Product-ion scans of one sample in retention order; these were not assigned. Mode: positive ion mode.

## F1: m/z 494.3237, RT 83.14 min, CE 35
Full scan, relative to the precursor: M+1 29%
159.1884 : 1,
184.1420 : 24,
340.2496 : 2,
373.3523 : 2,
384.4435 : 2,
435.4743 : 4,
447.3356 : 4,
448.4222 : 1,
455.9810 : 1,
463.5675 : 1,
476.3493 : 100,
476.9781 : 2

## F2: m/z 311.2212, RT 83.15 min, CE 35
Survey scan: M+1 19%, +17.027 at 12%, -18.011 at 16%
116.9521 : 4,
149.0877 : 1,
168.8694 : 1,
181.9897 : 1,
188.9990 : 3,
211.1116 : 2,
223.0337 : 1,
235.1968 : 6,
251.2296 : 3,
252.9194 : 3,
255.1277 : 2,
275.2214 : 12,
293.1793 : 100,
302.1660 : 5

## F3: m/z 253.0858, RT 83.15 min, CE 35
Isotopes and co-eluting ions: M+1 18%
125.1493 : 7,
144.9190 : 6,
149.0275 : 9,
151.0247 : 63,
164.9995 : 10,
169.0755 : 8,
179.0565 : 8,
183.0351 : 17,
189.0893 : 7,
191.0990 : 5,
194.0208 : 8,
199.2115 : 27,
207.0525 : 28,
209.1151 : 10,
211.1084 : 11,
221.2245 : 9,
225.1803 : 15,
235.1219 : 100

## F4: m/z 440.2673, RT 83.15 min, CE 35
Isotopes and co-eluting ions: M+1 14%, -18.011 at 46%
150.0858 : 15,
153.1930 : 14,
191.0818 : 25,
219.1184 : 9,
239.1906 : 28,
253.1564 : 19,
259.2210 : 8,
277.0778 : 12,
287.9308 : 14,
337.1071 : 17,
339.0455 : 22,
341.3191 : 64,
351.0562 : 51,
355.0311 : 24,
355.9911 : 21,
422.1515 : 100,
423.3625 : 27,
431.1565 : 16

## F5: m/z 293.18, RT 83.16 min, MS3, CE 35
96.9167 : 12,
106.8913 : 7,
109.1922 : 10,
121.1172 : 7,
126.9865 : 10,
153.0060 : 7,
167.0070 : 11,
181.4124 : 12,
197.2609 : 10,
207.0785 : 12,
209.2100 : 15,
211.0312 : 8,
215.1426 : 8,
235.1727 : 18,
250.9236 : 54,
257.3122 : 14,
265.1570 : 27,
275.2253 : 100

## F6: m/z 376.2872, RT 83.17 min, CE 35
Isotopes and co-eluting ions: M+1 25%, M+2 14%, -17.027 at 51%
199.1517 : 17,
216.2426 : 16,
242.9408 : 7,
273.0887 : 5,
275.3416 : 7,
284.2299 : 5,
309.2415 : 1,
327.2493 : 22,
338.2616 : 7,
341.3317 : 100,
344.8118 : 5,
359.0126 : 51

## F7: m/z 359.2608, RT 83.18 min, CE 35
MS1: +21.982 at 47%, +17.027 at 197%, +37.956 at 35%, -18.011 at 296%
147.1689 : 1,
175.1366 : 2,
187.0074 : 3,
201.0355 : 2,
251.2147 : 22,
254.9774 : 3,
262.7864 : 1,
265.0682 : 13,
268.8987 : 2,
276.2150 : 1,
280.1387 : 1,
315.1470 : 4,
323.2321 : 6,
341.1959 : 100,
342.2136 : 2,
343.0660 : 1

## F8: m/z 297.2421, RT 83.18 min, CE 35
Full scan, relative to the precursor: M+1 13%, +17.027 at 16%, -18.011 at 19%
109.1418 : 3,
139.0051 : 2,
155.0633 : 3,
169.0022 : 2,
183.1746 : 2,
197.2173 : 8,
199.1933 : 2,
201.1790 : 2,
211.0589 : 3,
213.1235 : 2,
221.0132 : 4,
227.1783 : 2,
233.2148 : 2,
237.2672 : 2,
239.0825 : 11,
251.3158 : 3,
261.1328 : 4,
279.2333 : 100

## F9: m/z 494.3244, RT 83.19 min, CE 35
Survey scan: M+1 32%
184.0629 : 24,
243.1619 : 2,
280.2115 : 2,
370.2034 : 3,
396.1904 : 2,
404.6649 : 3,
437.3622 : 2,
439.4512 : 4,
476.5254 : 100,
477.5473 : 3,
484.9207 : 8

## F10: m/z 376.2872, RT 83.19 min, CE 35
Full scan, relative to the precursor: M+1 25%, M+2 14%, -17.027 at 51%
207.0138 : 23,
243.1266 : 22,
244.2314 : 25,
320.3903 : 45,
342.1407 : 92,
360.2049 : 100

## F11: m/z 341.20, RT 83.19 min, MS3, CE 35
108.9189 : 8,
135.1434 : 7,
145.0900 : 4,
149.1658 : 17,
168.9329 : 7,
170.9637 : 6,
173.1792 : 16,
187.0700 : 6,
189.2221 : 17,
190.5538 : 13,
215.1129 : 22,
233.3267 : 42,
235.1968 : 8,
247.2430 : 58,
251.3233 : 75,
297.3021 : 6,
321.1885 : 5,
323.2803 : 100

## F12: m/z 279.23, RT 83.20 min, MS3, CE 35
122.9088 : 9,
131.0953 : 6,
133.1034 : 7,
135.0452 : 8,
137.2659 : 12,
149.1352 : 14,
151.0783 : 14,
154.9461 : 31,
161.0623 : 18,
169.1278 : 15,
193.1614 : 9,
203.3518 : 12,
219.1193 : 10,
221.1837 : 41,
233.4984 : 6,
237.2928 : 11,
243.2150 : 14,
261.2231 : 100

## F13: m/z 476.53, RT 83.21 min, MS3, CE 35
163.1617 : 11,
417.3210 : 100

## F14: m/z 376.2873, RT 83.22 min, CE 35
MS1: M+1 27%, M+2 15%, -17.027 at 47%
114.9864 : 1,
139.0594 : 4,
152.0536 : 2,
160.0074 : 3,
164.9973 : 1,
203.0501 : 1,
209.9982 : 2,
245.1107 : 3,
251.1314 : 2,
255.2691 : 1,
286.1225 : 1,
327.1986 : 23,
330.3308 : 4,
331.3470 : 2,
335.0499 : 3,
341.2784 : 100,
358.7024 : 52,
359.3696 : 29

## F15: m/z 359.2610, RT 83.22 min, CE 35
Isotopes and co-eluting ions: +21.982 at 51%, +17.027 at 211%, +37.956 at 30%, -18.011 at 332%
109.0547 : 2,
132.9847 : 2,
148.0598 : 1,
149.0424 : 1,
164.9038 : 1,
173.1001 : 2,
187.1456 : 2,
247.1667 : 3,
315.3676 : 3,
323.2684 : 4,
341.2424 : 100

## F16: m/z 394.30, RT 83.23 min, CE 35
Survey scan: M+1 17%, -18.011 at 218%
124.9590 : 5,
140.9687 : 3,
235.0221 : 4,
243.1143 : 14,
251.2169 : 9,
267.1948 : 11,
271.0711 : 25,
291.8512 : 10,
293.1224 : 8,
304.0487 : 3,
334.0567 : 10,
335.2013 : 3,
341.3074 : 93,
345.1625 : 18,
375.7340 : 37,
376.3756 : 100,
377.1986 : 11

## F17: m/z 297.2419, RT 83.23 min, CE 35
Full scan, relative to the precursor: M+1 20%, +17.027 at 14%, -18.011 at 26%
94.9114 : 2,
124.8798 : 2,
139.0060 : 1,
140.9431 : 3,
146.8881 : 2,
157.1398 : 2,
168.9616 : 2,
183.0373 : 3,
184.9434 : 2,
195.1328 : 4,
196.8808 : 3,
205.0974 : 1,
207.2039 : 1,
237.2365 : 5,
239.2331 : 8,
255.3120 : 1,
279.1486 : 100,
280.2036 : 2

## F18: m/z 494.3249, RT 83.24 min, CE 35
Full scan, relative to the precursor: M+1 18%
184.0792 : 16,
252.9318 : 5,
346.4060 : 2,
359.2610 : 2,
397.3254 : 2,
422.3725 : 1,
457.6626 : 3,
476.5526 : 100

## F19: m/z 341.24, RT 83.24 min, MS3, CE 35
147.2710 : 5,
161.0042 : 49,
172.8904 : 17,
229.2769 : 8,
251.4596 : 12,
311.4963 : 17,
323.3605 : 100

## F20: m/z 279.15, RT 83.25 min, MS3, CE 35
94.9353 : 4,
121.0262 : 12,
125.1217 : 7,
130.8398 : 12,
137.2227 : 18,
161.1459 : 21,
163.2619 : 5,
165.2389 : 11,
168.9749 : 16,
173.2333 : 11,
180.9904 : 7,
182.8812 : 10,
203.2147 : 15,
221.1872 : 35,
223.1084 : 11,
237.1594 : 22,
243.2685 : 35,
261.2557 : 100

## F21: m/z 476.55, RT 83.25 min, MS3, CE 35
417.4732 : 100

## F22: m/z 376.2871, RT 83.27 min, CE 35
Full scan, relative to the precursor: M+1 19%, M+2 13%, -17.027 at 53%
124.0990 : 5,
139.0191 : 6,
191.1049 : 3,
225.1059 : 3,
267.1702 : 6,
280.0445 : 2,
285.3064 : 10,
286.3016 : 14,
291.1074 : 11,
317.9481 : 2,
323.0934 : 9,
324.9479 : 11,
327.0462 : 14,
341.2188 : 100,
344.9152 : 3,
357.7758 : 9,
359.0816 : 68

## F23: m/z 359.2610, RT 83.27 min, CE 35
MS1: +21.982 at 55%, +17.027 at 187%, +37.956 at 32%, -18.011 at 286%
151.1330 : 1,
225.1216 : 1,
247.2787 : 5,
251.3080 : 19,
256.9727 : 1,
259.2680 : 1,
265.1733 : 7,
313.2281 : 1,
315.2966 : 2,
323.2132 : 2,
341.2323 : 100,
342.1294 : 2,
350.4026 : 1

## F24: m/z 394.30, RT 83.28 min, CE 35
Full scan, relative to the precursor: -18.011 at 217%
168.9720 : 44,
189.1783 : 58,
267.9384 : 45,
281.2972 : 35,
319.8667 : 10,
332.9772 : 100,
336.2612 : 38,
345.7296 : 23,
348.1651 : 24,
359.2142 : 45,
363.3936 : 63

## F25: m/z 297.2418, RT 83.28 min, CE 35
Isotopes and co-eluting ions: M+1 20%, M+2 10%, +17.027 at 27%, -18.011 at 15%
123.1336 : 3,
169.1793 : 3,
183.0130 : 3,
197.1020 : 7,
209.0939 : 3,
211.1510 : 5,
219.1679 : 5,
221.1751 : 2,
225.2549 : 5,
233.2241 : 2,
237.0410 : 3,
239.1835 : 9,
243.1941 : 4,
251.2859 : 6,
255.3068 : 3,
261.2552 : 8,
279.1520 : 100,
288.0682 : 5

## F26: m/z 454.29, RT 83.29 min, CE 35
137.0893 : 2,
146.8750 : 1,
183.2016 : 2,
189.0738 : 2,
265.1967 : 1,
313.3094 : 100,
393.2034 : 2,
395.2577 : 3,
418.7733 : 2,
435.2101 : 1,
436.3082 : 14,
437.2083 : 2,
438.4987 : 1

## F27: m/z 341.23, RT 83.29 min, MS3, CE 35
109.1781 : 6,
121.0538 : 6,
122.9239 : 3,
134.9756 : 15,
159.0903 : 7,
160.9564 : 4,
173.1270 : 5,
187.1398 : 4,
229.0745 : 11,
233.5468 : 9,
243.1852 : 7,
245.1485 : 4,
247.1626 : 17,
251.4151 : 32,
261.5750 : 5,
280.4376 : 4,
285.3155 : 11,
323.3748 : 100

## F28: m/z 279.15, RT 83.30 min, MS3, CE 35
109.1072 : 9,
111.0178 : 11,
120.9929 : 9,
137.0432 : 9,
147.0168 : 16,
173.2007 : 15,
176.9300 : 11,
181.1888 : 17,
183.2189 : 35,
189.1685 : 17,
202.9695 : 15,
219.1609 : 9,
221.2153 : 22,
232.9739 : 16,
235.1469 : 9,
237.3745 : 25,
243.1859 : 27,
261.3028 : 100

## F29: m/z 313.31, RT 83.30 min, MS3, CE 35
95.1622 : 15,
97.1036 : 27,
109.0479 : 32,
110.9309 : 6,
123.2021 : 10,
131.2827 : 13,
151.0519 : 38,
165.0306 : 20,
201.4453 : 23,
221.1285 : 23,
229.2463 : 11,
239.0542 : 18,
257.1206 : 100

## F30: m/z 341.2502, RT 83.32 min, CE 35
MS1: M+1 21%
109.0250 : 1,
135.1387 : 4,
146.9917 : 2,
149.0444 : 1,
161.0471 : 2,
175.0447 : 1,
183.1150 : 1,
231.0296 : 1,
247.2990 : 5,
258.9352 : 1,
305.1965 : 2,
323.2614 : 100,
323.8871 : 1

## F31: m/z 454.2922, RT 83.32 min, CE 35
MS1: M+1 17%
194.9767 : 2,
309.0935 : 3,
313.3258 : 100,
314.0002 : 1,
344.0222 : 1,
380.7011 : 4,
383.0750 : 2,
413.1070 : 2,
435.4205 : 2,
436.4184 : 6

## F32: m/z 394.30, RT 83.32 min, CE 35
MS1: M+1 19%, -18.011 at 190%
149.0346 : 7,
207.0134 : 9,
216.1242 : 6,
241.2084 : 4,
310.0043 : 4,
327.1283 : 2,
329.3628 : 10,
336.1408 : 16,
341.2811 : 100,
376.0956 : 50,
376.8946 : 30,
379.6555 : 8

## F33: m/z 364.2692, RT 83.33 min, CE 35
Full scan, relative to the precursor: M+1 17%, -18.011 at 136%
122.9236 : 9,
135.1609 : 7,
136.9986 : 10,
147.0860 : 8,
151.1944 : 7,
153.0802 : 24,
162.9286 : 6,
173.1945 : 6,
237.2567 : 9,
251.9652 : 6,
275.2474 : 9,
303.1152 : 18,
305.2919 : 36,
327.8518 : 17,
328.9670 : 25,
346.2315 : 72,
347.1161 : 100,
355.8789 : 8

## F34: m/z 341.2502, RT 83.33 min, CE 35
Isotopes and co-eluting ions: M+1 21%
150.9990 : 3,
170.9718 : 1,
185.0827 : 1,
199.1648 : 2,
216.2573 : 1,
233.2126 : 2,
259.0096 : 2,
301.0368 : 1,
307.1160 : 2,
316.1499 : 1,
325.2271 : 100,
326.1685 : 2

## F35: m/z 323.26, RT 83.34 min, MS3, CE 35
109.0225 : 14,
122.9512 : 28,
133.1646 : 11,
135.1090 : 13,
152.9121 : 11,
163.1640 : 29,
168.8678 : 12,
171.2708 : 9,
175.3488 : 20,
183.0927 : 18,
193.4046 : 10,
196.9821 : 13,
227.2901 : 14,
241.1978 : 16,
245.2694 : 33,
247.3019 : 16,
281.2366 : 10,
305.3077 : 100

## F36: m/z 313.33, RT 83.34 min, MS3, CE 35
94.9360 : 7,
96.9418 : 11,
102.9346 : 3,
108.9944 : 8,
113.0821 : 3,
123.0177 : 14,
124.9286 : 11,
136.1340 : 5,
137.0528 : 19,
138.8398 : 6,
151.1936 : 11,
165.1434 : 7,
167.1376 : 12,
179.2388 : 6,
215.0661 : 3,
221.0858 : 2,
239.1156 : 22,
257.2786 : 100

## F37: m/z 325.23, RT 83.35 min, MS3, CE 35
117.1171 : 8,
121.0381 : 5,
121.9876 : 4,
130.9579 : 4,
135.0511 : 7,
145.0619 : 4,
151.1058 : 3,
157.0039 : 4,
171.0264 : 7,
181.0516 : 4,
185.0027 : 8,
187.1237 : 4,
213.0815 : 5,
247.1823 : 35,
269.3026 : 4,
277.1644 : 3,
289.2903 : 5,
307.2788 : 100

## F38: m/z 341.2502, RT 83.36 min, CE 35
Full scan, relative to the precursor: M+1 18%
121.0804 : 3,
135.0390 : 2,
160.9564 : 2,
175.1004 : 1,
187.1140 : 1,
188.9873 : 1,
217.0068 : 2,
231.2808 : 1,
247.2794 : 3,
305.2171 : 2,
323.2695 : 100

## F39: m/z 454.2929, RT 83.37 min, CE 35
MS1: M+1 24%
313.2912 : 100,
363.7947 : 1,
407.6618 : 1,
418.8815 : 1,
435.4939 : 1,
436.2859 : 5

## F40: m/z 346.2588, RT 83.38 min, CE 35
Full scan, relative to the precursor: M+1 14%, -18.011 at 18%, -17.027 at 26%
120.8676 : 15,
130.8781 : 19,
140.8797 : 10,
177.2145 : 20,
193.1898 : 58,
209.1707 : 14,
215.2343 : 26,
217.2424 : 21,
239.0237 : 26,
257.2326 : 14,
275.0493 : 63,
279.1381 : 19,
293.0714 : 27,
296.9440 : 52,
311.3653 : 14,
315.0845 : 30,
328.1685 : 100,
328.8890 : 94

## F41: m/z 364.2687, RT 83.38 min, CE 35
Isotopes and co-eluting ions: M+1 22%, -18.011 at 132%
112.9482 : 23,
162.8729 : 11,
177.2269 : 13,
188.9767 : 14,
196.7761 : 18,
202.9566 : 12,
218.1921 : 11,
263.9937 : 18,
297.3358 : 20,
305.1029 : 100,
314.7953 : 16,
320.8720 : 13,
322.9814 : 19,
328.1632 : 18,
329.1237 : 15,
346.2411 : 75,
347.1046 : 43,
355.2569 : 9

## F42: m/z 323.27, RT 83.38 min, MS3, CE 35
121.0422 : 28,
134.9816 : 13,
141.2296 : 16,
143.0374 : 16,
145.1665 : 16,
154.9908 : 16,
160.9752 : 28,
169.0328 : 27,
171.0677 : 12,
183.1943 : 24,
195.0965 : 19,
245.4166 : 36,
247.1669 : 79,
253.0370 : 13,
281.4410 : 14,
285.3216 : 12,
287.3731 : 15,
305.3038 : 100

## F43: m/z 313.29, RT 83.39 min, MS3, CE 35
94.9809 : 5,
109.0851 : 17,
110.8146 : 10,
123.1678 : 15,
135.0852 : 5,
137.1516 : 12,
145.1834 : 3,
165.3496 : 4,
173.2151 : 6,
221.1752 : 4,
239.3436 : 14,
257.3727 : 100

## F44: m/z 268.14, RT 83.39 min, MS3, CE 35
212.0507 : 100,
252.1292 : 7

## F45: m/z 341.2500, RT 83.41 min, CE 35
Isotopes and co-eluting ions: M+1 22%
120.9644 : 2,
134.8264 : 1,
149.0369 : 1,
161.2058 : 3,
162.9236 : 1,
175.1213 : 1,
191.1523 : 1,
245.2558 : 2,
247.2535 : 2,
305.2647 : 2,
323.2664 : 100,
323.8800 : 2

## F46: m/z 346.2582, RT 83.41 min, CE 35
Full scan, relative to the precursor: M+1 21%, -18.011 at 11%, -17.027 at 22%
149.0498 : 12,
165.0923 : 23,
183.2016 : 34,
183.8659 : 29,
188.9108 : 13,
198.9520 : 17,
211.0079 : 40,
235.2321 : 52,
241.2495 : 13,
251.2310 : 93,
253.2410 : 33,
275.3273 : 37,
279.2703 : 62,
293.2889 : 28,
309.9652 : 46,
310.9205 : 100,
315.0573 : 36,
329.3348 : 61

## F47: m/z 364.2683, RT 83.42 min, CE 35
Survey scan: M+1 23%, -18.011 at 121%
112.8807 : 7,
132.0022 : 9,
164.8841 : 12,
181.2351 : 10,
203.2471 : 6,
240.8939 : 8,
244.0551 : 17,
273.8766 : 7,
277.1843 : 17,
295.1630 : 5,
304.8593 : 5,
306.2681 : 14,
318.8757 : 9,
323.3929 : 5,
337.0327 : 13,
345.8927 : 12,
347.1323 : 100,
355.3872 : 5

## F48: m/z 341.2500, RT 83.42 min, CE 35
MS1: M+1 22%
125.1606 : 1,
195.1268 : 1,
259.2078 : 2,
283.3091 : 1,
294.1816 : 3,
301.1822 : 1,
307.3777 : 5,
325.3274 : 100,
326.1358 : 1

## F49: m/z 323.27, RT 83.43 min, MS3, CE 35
121.0442 : 22,
130.7005 : 26,
137.1828 : 26,
143.0790 : 54,
152.9688 : 100,
169.0458 : 90,
177.2185 : 34,
195.1970 : 64,
197.2645 : 85,
209.2768 : 74,
223.3210 : 85,
243.5056 : 41,
245.3009 : 36,
247.2540 : 24,
253.3115 : 48,
267.4577 : 80,
287.2341 : 80,
305.2612 : 61

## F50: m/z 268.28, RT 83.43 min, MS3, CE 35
212.0712 : 100,
252.1893 : 7

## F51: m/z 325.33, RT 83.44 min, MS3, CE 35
106.8510 : 9,
121.0847 : 6,
130.6466 : 6,
149.1513 : 11,
170.9607 : 15,
180.9009 : 7,
185.2442 : 24,
211.0989 : 4,
219.0486 : 4,
227.1926 : 4,
242.7816 : 10,
245.2784 : 8,
247.3232 : 21,
249.2616 : 6,
255.3967 : 4,
271.3033 : 6,
306.1812 : 4,
307.3257 : 100

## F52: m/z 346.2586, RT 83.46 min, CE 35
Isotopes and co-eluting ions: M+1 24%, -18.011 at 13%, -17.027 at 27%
145.1716 : 11,
155.0723 : 14,
177.0808 : 26,
185.0941 : 31,
188.8774 : 10,
193.1770 : 22,
213.1921 : 10,
235.2760 : 10,
237.2131 : 34,
251.2728 : 31,
275.1261 : 33,
279.2939 : 36,
293.0666 : 81,
297.2139 : 33,
309.6922 : 19,
311.1423 : 17,
327.8559 : 43,
328.8125 : 100

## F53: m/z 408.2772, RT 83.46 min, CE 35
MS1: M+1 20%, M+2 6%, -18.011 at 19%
257.1774 : 27,
323.1840 : 100,
329.7926 : 62,
357.0391 : 75

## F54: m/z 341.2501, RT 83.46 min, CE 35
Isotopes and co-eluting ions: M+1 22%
108.0066 : 2,
120.8652 : 2,
156.9494 : 2,
217.0957 : 1,
233.1896 : 1,
247.2493 : 2,
268.9648 : 2,
307.3814 : 5,
325.2820 : 100

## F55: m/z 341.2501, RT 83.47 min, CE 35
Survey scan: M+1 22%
110.1034 : 2,
204.1537 : 3,
207.1418 : 3,
248.0929 : 9,
293.2899 : 15,
299.2962 : 3,
300.2672 : 3,
311.0080 : 18,
324.3530 : 100,
325.3253 : 4

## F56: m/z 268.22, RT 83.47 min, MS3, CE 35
156.0330 : 1,
183.1205 : 1,
212.1266 : 100,
252.1516 : 6

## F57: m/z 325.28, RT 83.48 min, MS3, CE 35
110.8998 : 3,
116.9266 : 3,
121.3579 : 6,
131.1055 : 8,
145.0777 : 3,
169.2054 : 3,
181.1242 : 7,
184.6323 : 6,
193.3348 : 4,
199.1044 : 6,
219.1731 : 2,
233.2374 : 3,
247.3300 : 9,
249.6063 : 8,
289.3076 : 2,
297.3413 : 2,
305.1671 : 2,
307.3089 : 100

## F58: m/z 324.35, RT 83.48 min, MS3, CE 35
96.0818 : 9,
121.9015 : 8,
155.8249 : 15,
157.9651 : 12,
158.9172 : 7,
175.8899 : 10,
182.6664 : 6,
186.0650 : 16,
190.0701 : 7,
206.4381 : 11,
211.8327 : 19,
248.1780 : 17,
249.1697 : 11,
254.1427 : 12,
259.8996 : 13,
281.8742 : 18,
288.4135 : 10,
306.2843 : 100

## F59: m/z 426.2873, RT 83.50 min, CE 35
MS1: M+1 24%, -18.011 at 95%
225.2674 : 4,
248.2011 : 11,
274.2023 : 28,
275.8039 : 9,
280.9741 : 9,
300.2660 : 4,
307.1619 : 12,
312.9858 : 5,
337.9109 : 6,
354.1630 : 4,
380.0713 : 4,
385.2505 : 5,
389.9865 : 19,
398.1384 : 5,
407.6653 : 55,
408.4354 : 100,
409.4036 : 8,
411.1884 : 10

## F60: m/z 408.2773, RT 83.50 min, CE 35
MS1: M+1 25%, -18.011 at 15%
183.1575 : 14,
199.1143 : 12,
203.9431 : 11,
212.7776 : 10,
227.2729 : 9,
247.1952 : 12,
307.2790 : 9,
310.9458 : 11,
313.0851 : 34,
323.2630 : 100,
343.0002 : 22,
355.3862 : 9,
359.1168 : 27,
367.2668 : 31,
370.9024 : 14,
373.1109 : 9,
391.2680 : 14,
393.2075 : 10

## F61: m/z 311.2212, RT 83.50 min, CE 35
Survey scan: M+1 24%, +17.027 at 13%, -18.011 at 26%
142.9788 : 1,
147.0526 : 1,
155.0451 : 1,
163.0471 : 1,
181.1282 : 1,
184.8864 : 2,
195.0341 : 4,
196.7910 : 2,
211.1442 : 2,
226.9017 : 1,
237.2528 : 2,
238.9992 : 3,
253.1779 : 6,
255.3032 : 3,
265.1848 : 2,
267.2232 : 5,
275.2022 : 16,
293.1532 : 100

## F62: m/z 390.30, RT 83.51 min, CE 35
156.9488 : 2,
211.1561 : 1,
283.2850 : 1,
291.1218 : 2,
313.2728 : 1,
341.2883 : 100,
349.2892 : 3,
355.3948 : 5,
358.4041 : 2,
359.0244 : 1,
372.3726 : 2,
373.3990 : 3

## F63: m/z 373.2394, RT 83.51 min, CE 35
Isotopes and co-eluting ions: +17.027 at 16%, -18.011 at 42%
163.1075 : 10,
174.9059 : 5,
176.8234 : 5,
199.2178 : 5,
209.0633 : 4,
255.2504 : 2,
269.9937 : 4,
273.3146 : 6,
281.0530 : 17,
297.1884 : 10,
313.0145 : 22,
323.2175 : 3,
324.3228 : 5,
328.2416 : 18,
331.4042 : 5,
336.3151 : 3,
337.4121 : 9,
355.2763 : 100

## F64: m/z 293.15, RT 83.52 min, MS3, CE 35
94.6763 : 17,
97.1162 : 13,
139.1482 : 20,
149.0788 : 13,
155.3013 : 13,
169.3578 : 19,
175.1247 : 13,
193.1975 : 29,
197.2856 : 37,
209.2903 : 41,
233.1705 : 31,
235.0258 : 91,
247.3285 : 17,
250.9097 : 42,
265.4317 : 17,
275.1213 : 100,
275.7248 : 11,
283.3057 : 13

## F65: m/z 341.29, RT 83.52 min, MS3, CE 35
126.9082 : 4,
135.1129 : 2,
215.1364 : 10,
231.1391 : 4,
245.4565 : 2,
247.1370 : 2,
263.3646 : 3,
323.3337 : 100

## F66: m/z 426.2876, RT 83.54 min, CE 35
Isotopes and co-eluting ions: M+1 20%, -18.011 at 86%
163.1525 : 3,
181.1805 : 5,
213.8188 : 3,
217.1909 : 2,
239.0194 : 4,
281.1715 : 8,
355.2964 : 2,
357.0348 : 7,
380.0964 : 4,
381.0804 : 2,
382.3922 : 4,
389.9395 : 6,
395.4348 : 7,
396.1227 : 3,
397.3335 : 9,
408.2956 : 100

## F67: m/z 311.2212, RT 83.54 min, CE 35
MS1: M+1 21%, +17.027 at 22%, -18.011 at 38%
157.1846 : 2,
165.1382 : 3,
181.0599 : 3,
182.8892 : 3,
190.9832 : 1,
193.1358 : 1,
214.9042 : 4,
235.0461 : 6,
237.0970 : 1,
243.2324 : 4,
251.1782 : 1,
254.9626 : 2,
275.2790 : 29,
281.2726 : 6,
283.0504 : 4,
293.2100 : 100

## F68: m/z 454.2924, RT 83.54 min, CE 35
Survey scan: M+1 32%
173.9795 : 2,
193.9110 : 1,
298.8876 : 2,
313.3403 : 27,
314.3848 : 100,
383.4210 : 1,
386.9090 : 2,
437.2376 : 7,
438.4196 : 2

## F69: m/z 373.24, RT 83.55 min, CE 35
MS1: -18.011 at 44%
173.0934 : 49,
197.0883 : 92,
208.0467 : 14,
227.2685 : 21,
257.1931 : 34,
279.2455 : 40,
281.2897 : 89,
329.2134 : 29,
335.1855 : 32,
336.7466 : 100,
356.1108 : 32,
364.3246 : 83

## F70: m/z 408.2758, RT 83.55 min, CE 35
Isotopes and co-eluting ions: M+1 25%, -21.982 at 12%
117.0502 : 21,
135.1348 : 53,
175.0393 : 23,
299.3029 : 25,
317.2811 : 21,
341.4058 : 100,
361.2247 : 47,
362.1824 : 57,
366.7755 : 64,
376.3513 : 65,
390.6816 : 38

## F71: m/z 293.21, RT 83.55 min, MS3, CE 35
106.9269 : 25,
116.8608 : 16,
153.0759 : 8,
173.2675 : 17,
199.3676 : 31,
204.9431 : 6,
209.2525 : 8,
221.4518 : 5,
233.5453 : 14,
275.4575 : 100

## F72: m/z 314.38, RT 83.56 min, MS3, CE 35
96.8598 : 83,
209.7297 : 25,
240.0600 : 42,
257.1785 : 100

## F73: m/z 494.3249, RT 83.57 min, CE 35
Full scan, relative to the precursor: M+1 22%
161.0406 : 2,
184.1919 : 9,
211.0246 : 3,
250.0676 : 3,
320.2792 : 4,
399.1416 : 3,
439.7583 : 2,
444.7103 : 2,
466.4356 : 9,
476.4213 : 100,
479.9841 : 3

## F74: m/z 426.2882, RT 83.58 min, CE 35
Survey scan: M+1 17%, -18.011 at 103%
131.0821 : 6,
169.0318 : 6,
243.2446 : 11,
264.8918 : 4,
281.1550 : 9,
296.9946 : 3,
310.0973 : 8,
331.9837 : 7,
364.4051 : 3,
367.3399 : 50,
368.1204 : 3,
390.9845 : 4,
408.0111 : 100,
408.7681 : 2,
417.9279 : 15

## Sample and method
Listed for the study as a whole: food metagenome, blank sample
MS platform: LTQ-FT (Thermo Fisher Scientific)
This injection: food: Liquid milk; organism: food metagenome
Title: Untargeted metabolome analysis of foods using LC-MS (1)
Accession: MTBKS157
